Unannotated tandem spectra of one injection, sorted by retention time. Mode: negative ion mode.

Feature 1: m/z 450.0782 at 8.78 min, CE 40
mz_array <- c(78.958, 140.011, 196.037, 214.048, 253.217)
intensity_array <- c(14, 4, 10, 2, 100)

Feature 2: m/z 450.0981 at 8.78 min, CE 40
mz_array <- c(78.958, 140.011, 196.037, 253.217, 254.220)
intensity_array <- c(13, 5, 9, 100, 3)

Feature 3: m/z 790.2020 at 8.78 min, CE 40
mz_array <- c(78.958, 112.984, 180.973, 196.037, 218.005, 218.031, 253.217, 338.048, 450.265, 461.517, 518.249)
intensity_array <- c(12, 56, 11, 18, 77, 18, 100, 8, 35, 9, 38)

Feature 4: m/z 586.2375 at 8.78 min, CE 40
mz_array <- c(50.029, 78.958, 112.984, 140.010, 152.995, 196.037, 214.048, 217.787, 253.217, 254.222, 450.263, 451.264, 518.247)
intensity_array <- c(3, 21, 4, 6, 4, 15, 2, 4, 100, 4, 63, 4, 17)

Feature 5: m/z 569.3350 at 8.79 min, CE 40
mz_array <- c(78.958, 96.968, 152.995, 253.186, 253.217, 253.248, 254.219, 287.080, 541.301, 569.339)
intensity_array <- c(21, 3, 17, 3, 100, 2, 3, 3, 6, 34)

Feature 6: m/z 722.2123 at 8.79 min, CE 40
mz_array <- c(78.958, 82.063, 99.094, 112.984, 140.011, 196.037, 218.050, 218.076, 253.217, 317.039, 450.261, 518.250, 578.589, 586.237, 695.032)
intensity_array <- c(17, 4, 3, 32, 5, 16, 22, 18, 100, 4, 41, 35, 4, 5, 4)

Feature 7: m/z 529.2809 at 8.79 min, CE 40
mz_array <- c(78.958, 152.994, 217.928, 217.953, 378.266, 402.879)
intensity_array <- c(15, 13, 24, 100, 11, 11)

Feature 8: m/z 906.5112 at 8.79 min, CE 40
mz_array <- c(78.958, 152.995, 217.800, 217.825, 227.201, 227.224, 331.786, 455.241, 527.510, 561.896, 586.494, 648.349, 690.105, 702.026, 714.403)
intensity_array <- c(12, 24, 7, 72, 80, 7, 6, 100, 7, 6, 7, 7, 5, 6, 7)

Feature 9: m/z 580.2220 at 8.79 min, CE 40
mz_array <- c(78.958, 85.028, 96.969, 129.018, 152.995, 164.926, 171.005, 196.038, 217.889, 253.217, 279.991, 298.002, 303.252, 317.316, 373.146, 381.205, 382.209, 407.219, 407.273, 450.266, 534.218)
intensity_array <- c(60, 4, 5, 14, 100, 5, 3, 6, 26, 18, 2, 5, 2, 2, 4, 5, 7, 28, 3, 10, 9)

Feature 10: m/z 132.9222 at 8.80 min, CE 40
mz_array <- c(100.932, 115.920, 116.920, 117.917, 132.922)
intensity_array <- c(5, 100, 9, 6, 10)

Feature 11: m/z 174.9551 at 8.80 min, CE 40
mz_array <- c(118.965, 146.960, 160.976, 174.955)
intensity_array <- c(38, 100, 5, 16)

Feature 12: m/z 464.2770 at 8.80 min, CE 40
mz_array <- c(58.992, 78.958, 88.063, 123.101, 152.995, 196.852, 210.052, 212.030, 253.217, 267.233, 268.237, 271.279, 296.269, 380.941, 464.279)
intensity_array <- c(3, 22, 3, 3, 9, 3, 3, 3, 79, 100, 6, 3, 5, 3, 53)

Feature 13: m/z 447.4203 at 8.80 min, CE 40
mz_array <- c(78.958, 88.013, 96.968, 146.960, 170.033, 174.955, 206.102, 242.943, 304.067)
intensity_array <- c(10, 5, 11, 48, 5, 100, 6, 49, 6)

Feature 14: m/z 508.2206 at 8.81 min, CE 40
mz_array <- c(78.958, 96.968, 150.979, 152.995, 196.037, 218.007, 218.033, 227.201, 253.217, 407.220, 450.264)
intensity_array <- c(51, 3, 2, 100, 2, 21, 4, 4, 34, 36, 14)

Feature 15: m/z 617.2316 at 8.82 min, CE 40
mz_array <- c(55.011, 56.991, 71.935, 78.958, 152.995, 160.971, 219.082, 219.109, 248.999, 253.217, 254.070, 254.220, 376.177, 481.257, 482.261, 549.244)
intensity_array <- c(3, 3, 3, 13, 16, 3, 10, 14, 3, 100, 3, 6, 4, 70, 6, 5)

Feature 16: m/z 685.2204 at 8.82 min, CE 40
mz_array <- c(78.958, 85.883, 152.995, 217.754, 227.031, 235.866, 253.217, 254.221, 310.953, 345.832, 369.450, 388.083, 481.257, 549.246)
intensity_array <- c(12, 6, 19, 78, 7, 5, 100, 7, 7, 6, 6, 5, 78, 12)

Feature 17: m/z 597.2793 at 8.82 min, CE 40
mz_array <- c(78.958, 81.959, 152.995, 227.201, 381.206, 535.279)
intensity_array <- c(58, 8, 100, 25, 23, 11)

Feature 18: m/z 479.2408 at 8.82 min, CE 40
mz_array <- c(78.958, 152.995, 224.843, 251.201, 254.221, 479.243)
intensity_array <- c(51, 49, 22, 100, 24, 100)

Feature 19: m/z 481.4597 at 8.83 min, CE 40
mz_array <- c(78.958, 152.995, 227.032, 253.217, 254.221)
intensity_array <- c(6, 12, 3, 100, 6)

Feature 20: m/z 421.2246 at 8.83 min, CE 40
mz_array <- c(78.958, 80.964, 96.959, 152.994, 155.092, 253.217, 353.200, 421.228)
intensity_array <- c(6, 100, 7, 10, 4, 23, 17, 53)

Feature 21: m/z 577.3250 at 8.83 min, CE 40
mz_array <- c(50.042, 54.030, 73.917, 78.958, 96.968, 152.995, 164.819, 242.772, 253.217, 267.233, 504.393, 560.299, 577.328)
intensity_array <- c(4, 4, 4, 38, 5, 93, 4, 5, 9, 100, 5, 6, 63)

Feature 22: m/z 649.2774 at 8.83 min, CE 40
mz_array <- c(78.958, 96.969, 152.995, 159.120, 171.006, 218.062, 218.087, 267.234, 321.308, 421.241, 442.704, 649.282)
intensity_array <- c(100, 8, 69, 7, 35, 10, 57, 9, 7, 11, 5, 24)

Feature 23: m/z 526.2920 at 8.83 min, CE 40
mz_array <- c(78.958, 105.846, 152.995, 218.051, 218.088, 218.129, 224.825, 253.217, 272.073, 407.221, 504.420, 504.516, 526.293)
intensity_array <- c(39, 5, 42, 10, 14, 4, 6, 100, 4, 13, 5, 5, 51)

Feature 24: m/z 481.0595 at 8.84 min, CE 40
mz_array <- c(78.958, 152.995, 217.787, 227.032, 253.217)
intensity_array <- c(6, 12, 2, 2, 100)

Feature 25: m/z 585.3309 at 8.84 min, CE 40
mz_array <- c(65.037, 78.958, 151.086, 152.995, 179.011, 183.186, 196.037, 253.186, 253.217, 253.248, 254.220, 331.106, 450.266, 518.246, 585.332)
intensity_array <- c(2, 28, 3, 32, 2, 2, 3, 3, 100, 3, 3, 4, 8, 2, 48)

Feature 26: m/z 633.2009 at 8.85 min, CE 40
mz_array <- c(76.002, 78.958, 152.903, 152.995, 164.926, 180.922, 194.915, 208.930, 233.961, 236.948, 304.936, 308.000, 351.991, 518.550)
intensity_array <- c(9, 100, 9, 17, 10, 21, 13, 13, 19, 21, 17, 76, 34, 9)

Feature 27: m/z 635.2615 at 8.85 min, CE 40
mz_array <- c(78.958, 115.919, 130.943, 152.995, 171.006, 253.216, 407.220, 559.763, 589.227, 635.269)
intensity_array <- c(100, 23, 12, 68, 30, 10, 12, 7, 7, 25)

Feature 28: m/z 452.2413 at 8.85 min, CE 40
mz_array <- c(78.958, 80.962, 112.984, 140.010, 152.995, 180.970, 196.035, 197.039, 198.040, 224.030, 227.201, 227.225, 228.202, 248.961, 253.217, 254.221, 255.223, 452.246)
intensity_array <- c(29, 2, 22, 3, 30, 4, 3, 2, 3, 6, 100, 2, 2, 9, 34, 30, 50, 65)

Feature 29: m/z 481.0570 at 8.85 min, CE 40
mz_array <- c(78.958, 152.995, 227.032, 253.217)
intensity_array <- c(5, 12, 3, 100)

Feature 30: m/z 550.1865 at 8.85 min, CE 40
mz_array <- c(78.958, 96.969, 152.995, 153.998, 195.915, 217.811, 217.923, 217.965, 218.008, 227.033, 227.200, 253.217, 254.220, 481.259, 482.261, 550.185)
intensity_array <- c(24, 2, 33, 3, 2, 2, 4, 5, 2, 3, 4, 62, 99, 5, 100, 5)

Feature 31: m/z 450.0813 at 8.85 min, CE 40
mz_array <- c(78.958, 140.011, 196.037, 214.048, 253.217)
intensity_array <- c(15, 4, 8, 2, 100)

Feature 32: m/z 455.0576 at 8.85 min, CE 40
mz_array <- c(78.958, 152.995, 227.032, 227.201)
intensity_array <- c(13, 27, 4, 100)

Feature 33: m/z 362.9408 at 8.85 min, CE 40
mz_array <- c(112.951, 114.988, 130.983, 152.994, 158.978, 217.837, 218.247, 218.274, 226.966, 227.201, 302.947, 302.986, 318.277, 322.993, 342.999)
intensity_array <- c(15, 19, 53, 16, 92, 13, 54, 100, 45, 67, 13, 26, 14, 24, 21)

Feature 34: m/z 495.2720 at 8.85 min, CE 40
mz_array <- c(78.958, 112.985, 152.995, 171.085, 218.248, 224.842, 267.233, 290.949, 301.843, 478.497, 495.276)
intensity_array <- c(39, 35, 61, 14, 65, 20, 100, 27, 17, 16, 51)

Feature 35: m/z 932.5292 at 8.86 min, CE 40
mz_array <- c(152.995, 181.934, 253.217, 262.821, 481.257)
intensity_array <- c(29, 15, 100, 18, 85)

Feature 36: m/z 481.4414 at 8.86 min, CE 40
mz_array <- c(78.958, 152.995, 227.033, 253.217, 254.221)
intensity_array <- c(5, 11, 2, 100, 5)

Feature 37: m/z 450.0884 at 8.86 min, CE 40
mz_array <- c(78.958, 140.011, 196.037, 214.048, 253.217)
intensity_array <- c(14, 4, 8, 2, 100)

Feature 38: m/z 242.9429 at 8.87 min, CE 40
mz_array <- c(118.965, 146.960, 160.976, 174.955, 218.101)
intensity_array <- c(18, 70, 3, 100, 15)

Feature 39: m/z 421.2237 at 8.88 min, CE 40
mz_array <- c(78.958, 80.964, 96.959, 152.995, 218.813, 218.850, 219.051, 219.072, 219.093, 253.218, 353.202, 421.228)
intensity_array <- c(8, 100, 3, 11, 7, 3, 4, 8, 4, 28, 8, 54)

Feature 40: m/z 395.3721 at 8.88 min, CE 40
mz_array <- c(78.958, 110.984, 185.021, 227.202, 228.205)
intensity_array <- c(3, 2, 3, 100, 4)

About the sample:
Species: Edwardsiella tarda
Acquired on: Agilent 6470A
Sample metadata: treatment: exogenous L-arginine; material: Bacterial cells; time: 5 h; medium: M9 minimal medium; strain: ATCC 15947; chromatography: Normal phase; Agilent ZORBAX Eclipse Plus C18 (100 x 2.1 mm, 3.5 µm)
Study: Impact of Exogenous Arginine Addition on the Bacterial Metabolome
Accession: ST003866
